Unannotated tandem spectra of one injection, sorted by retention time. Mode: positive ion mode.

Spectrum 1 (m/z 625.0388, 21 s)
peaks = {477.990: 468, 540.006: 1266, 558.018: 416, 622.029: 10000, 623.032: 1731}

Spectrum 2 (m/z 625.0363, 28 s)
peaks = {477.989: 524, 540.006: 1372, 558.016: 464, 622.029: 10000, 623.032: 1827}

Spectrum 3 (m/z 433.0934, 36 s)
peaks = {90.055: 1663, 104.993: 594, 147.003: 493, 177.015: 510, 245.051: 551, 267.046: 7036, 268.047: 627, 365.106: 10000, 366.109: 1525}

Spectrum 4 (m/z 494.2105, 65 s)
peaks = {199.108: 3381, 231.080: 3169, 232.085: 524, 270.184: 425, 296.114: 720, 353.169: 819, 422.188: 870, 476.200: 673, 477.196: 441, 494.212: 10000}

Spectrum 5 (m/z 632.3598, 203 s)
peaks = {110.070: 1299, 201.124: 1820, 213.088: 1594, 228.135: 1984, 229.118: 1752, 239.152: 2141, 470.312: 2266, 512.319: 1840, 596.340: 1978, 632.362: 10000}

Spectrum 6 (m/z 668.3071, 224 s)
peaks = {199.109: 4050, 201.123: 4575, 227.103: 10000, 229.119: 1758, 271.104: 3379, 340.188: 6543, 443.152: 1909, 554.252: 3423, 655.233: 5840, 656.233: 2401}

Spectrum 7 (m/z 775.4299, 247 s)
peaks = {86.097: 114, 120.081: 95, 136.076: 94, 197.130: 77, 203.105: 78, 211.143: 77, 215.140: 184, 228.137: 89, 229.124: 82, 775.430: 10000}

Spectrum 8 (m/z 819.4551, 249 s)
peaks = {133.086: 80, 136.075: 60, 819.455: 10000}

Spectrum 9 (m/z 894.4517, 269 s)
peaks = {86.096: 556, 199.107: 568, 213.161: 665, 227.104: 1196, 245.114: 10000, 246.116: 1442, 342.204: 548, 471.210: 3352, 472.210: 833, 726.403: 587}

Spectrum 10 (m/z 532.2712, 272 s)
peaks = {120.082: 1000, 156.079: 869, 404.291: 3232, 450.299: 4851, 451.300: 1462, 468.250: 1333, 486.264: 3665, 487.262: 1292, 514.257: 1114, 532.269: 10000}

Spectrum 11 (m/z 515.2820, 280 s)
peaks = {86.096: 564, 107.089: 261, 237.107: 365, 333.059: 581, 353.232: 1108, 515.285: 10000}

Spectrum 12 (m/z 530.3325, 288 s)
peaks = {84.077: 186, 86.095: 197, 120.083: 208, 137.060: 772, 144.101: 528, 236.148: 874, 277.180: 262, 512.324: 2820, 513.329: 624, 530.333: 10000}

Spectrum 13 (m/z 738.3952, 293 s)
peaks = {86.098: 718, 120.082: 1350, 173.128: 933, 201.125: 642, 215.139: 10000, 216.141: 1976, 328.225: 773, 375.133: 577, 735.379: 1736, 736.380: 963}

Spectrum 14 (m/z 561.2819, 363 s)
peaks = {142.939: 1318, 559.269: 257, 561.284: 10000}

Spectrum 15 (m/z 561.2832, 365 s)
peaks = {142.939: 1604, 164.918: 268, 168.077: 208, 559.262: 376, 561.281: 10000}

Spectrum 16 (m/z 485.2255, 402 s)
peaks = {184.073: 739, 198.974: 10000, 199.980: 695, 311.260: 1680, 312.257: 435, 393.178: 9116, 394.179: 1389, 485.224: 2177}

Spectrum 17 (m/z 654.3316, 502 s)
peaks = {313.120: 2986, 375.222: 2053, 391.168: 2026, 393.087: 4373, 525.192: 3147, 581.241: 10000, 582.255: 4934, 637.307: 9014, 638.293: 2507}

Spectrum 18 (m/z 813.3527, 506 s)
peaks = {151.000: 3235, 184.073: 10000, 257.028: 1631, 437.293: 1896, 459.272: 2324, 477.282: 2649, 519.293: 1835, 579.312: 3521, 580.317: 1362, 813.349: 3638}

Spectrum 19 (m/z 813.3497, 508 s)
peaks = {151.001: 955, 184.074: 10000, 185.076: 565, 257.026: 488, 459.272: 928, 477.290: 834, 579.318: 1362, 813.354: 1048}

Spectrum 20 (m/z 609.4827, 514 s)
peaks = {123.041: 524, 237.107: 694, 277.144: 694, 327.228: 10000, 328.230: 2115, 334.212: 1028, 377.243: 498, 606.407: 799, 607.390: 641}

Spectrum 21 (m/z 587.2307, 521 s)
peaks = {483.216: 1759, 484.225: 1431, 485.233: 1344, 511.211: 1328, 512.220: 946, 513.226: 1216, 527.209: 1489, 543.238: 1371, 545.256: 958, 587.229: 10000}

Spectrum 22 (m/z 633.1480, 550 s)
peaks = {184.889: 384, 186.887: 464, 329.247: 460, 633.150: 10000}

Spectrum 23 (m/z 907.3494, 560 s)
peaks = {283.018: 149, 515.198: 72, 599.430: 160, 907.348: 10000}

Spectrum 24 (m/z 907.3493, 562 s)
peaks = {283.020: 148, 305.978: 126, 907.350: 10000}

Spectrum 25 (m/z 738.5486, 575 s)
peaks = {184.073: 1515, 200.953: 484, 216.923: 449, 226.954: 385, 342.776: 484, 735.575: 375, 738.549: 10000}

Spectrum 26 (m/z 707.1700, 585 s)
peaks = {184.886: 288, 200.953: 457, 216.922: 497, 284.815: 338, 310.833: 388, 705.380: 316, 707.169: 10000}

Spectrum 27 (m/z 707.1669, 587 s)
peaks = {206.894: 380, 216.928: 247, 342.781: 295, 707.168: 10000}

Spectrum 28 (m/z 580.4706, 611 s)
peaks = {80.949: 828, 82.945: 527, 90.977: 641, 158.964: 493, 184.890: 1088, 216.924: 1837, 218.922: 482, 226.952: 623, 252.878: 567, 580.472: 10000}

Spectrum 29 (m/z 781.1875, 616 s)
peaks = {158.966: 371, 184.073: 1144, 206.894: 355, 216.922: 1494, 226.950: 1006, 341.021: 401, 355.072: 484, 357.073: 463, 781.187: 10000}

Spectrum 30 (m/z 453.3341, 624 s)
peaks = {80.947: 456, 90.976: 1117, 158.963: 743, 184.890: 1307, 184.980: 456, 187.037: 10000, 188.042: 1448, 216.925: 531, 453.336: 1687}

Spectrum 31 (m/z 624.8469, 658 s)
peaks = {226.952: 690, 540.006: 1242, 622.029: 10000, 623.031: 1765}

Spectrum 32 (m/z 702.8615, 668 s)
peaks = {90.978: 1847, 158.964: 2776, 216.922: 597, 226.952: 10000, 362.929: 908, 430.910: 454}

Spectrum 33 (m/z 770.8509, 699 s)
peaks = {90.977: 610, 158.964: 1498, 226.952: 10000, 294.943: 487, 362.928: 2238, 430.913: 1606}

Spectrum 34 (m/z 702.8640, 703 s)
peaks = {90.977: 746, 158.965: 2932, 226.952: 10000, 227.956: 556, 294.942: 804, 362.926: 1637, 430.919: 490}

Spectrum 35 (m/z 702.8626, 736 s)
peaks = {90.977: 736, 158.964: 3220, 226.952: 10000, 227.957: 401, 294.938: 659, 362.925: 1774, 430.913: 858}

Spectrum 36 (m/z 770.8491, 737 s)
peaks = {158.965: 1870, 226.952: 10000, 294.940: 567, 362.925: 2004, 430.914: 1100}

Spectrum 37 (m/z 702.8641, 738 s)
peaks = {90.977: 903, 158.964: 3030, 226.952: 10000, 227.956: 651, 294.943: 409, 362.926: 1915, 430.912: 462}

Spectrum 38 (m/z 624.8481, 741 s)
peaks = {158.964: 548, 216.922: 516, 226.952: 756, 477.992: 543, 540.007: 1089, 558.020: 417, 622.029: 10000, 623.032: 1780}

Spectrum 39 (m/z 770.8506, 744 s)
peaks = {158.964: 1681, 226.952: 10000, 227.955: 451, 294.940: 663, 362.927: 2998, 430.914: 2024, 498.901: 406}

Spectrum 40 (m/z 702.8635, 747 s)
peaks = {90.977: 810, 158.964: 2389, 226.952: 10000, 227.956: 416, 294.937: 502, 362.926: 1573, 430.915: 638}

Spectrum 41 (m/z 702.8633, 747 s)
peaks = {90.976: 584, 158.964: 2686, 226.952: 10000, 294.939: 869, 362.927: 1349, 430.913: 555}

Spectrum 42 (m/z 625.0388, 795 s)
peaks = {477.989: 439, 540.006: 1223, 622.029: 10000, 623.032: 1667}

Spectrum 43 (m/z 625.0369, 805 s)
peaks = {477.989: 431, 540.006: 1121, 622.028: 10000, 623.032: 1686}

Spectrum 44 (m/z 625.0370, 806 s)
peaks = {477.990: 443, 540.006: 1117, 622.029: 10000, 623.032: 1790}

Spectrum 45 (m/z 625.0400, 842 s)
peaks = {477.989: 443, 540.006: 1122, 622.029: 10000, 623.031: 1749}

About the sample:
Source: Kyphosus
MS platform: maXis
Preparation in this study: Digesta homogenized in 50% MeOH/H2O (1:20 w/v), extracted at 4 C, dried, reconstituted with sulfadimethoxine internal standard. Kinetex polar C18 column, water/acetonitrile with 0.1% formic acid, Bruker maXis HD qToF, ESI positive, DDA.
Run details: extract: 50% MeOH/H2O; gut section: midgut 3; material: gut digesta; method: polar C18, ESI positive, DDA, maXis HD
Data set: Fishgut Samples from Kona June 2019
Keywords: fish, gut, GI tract, pyloric caecum, stomach
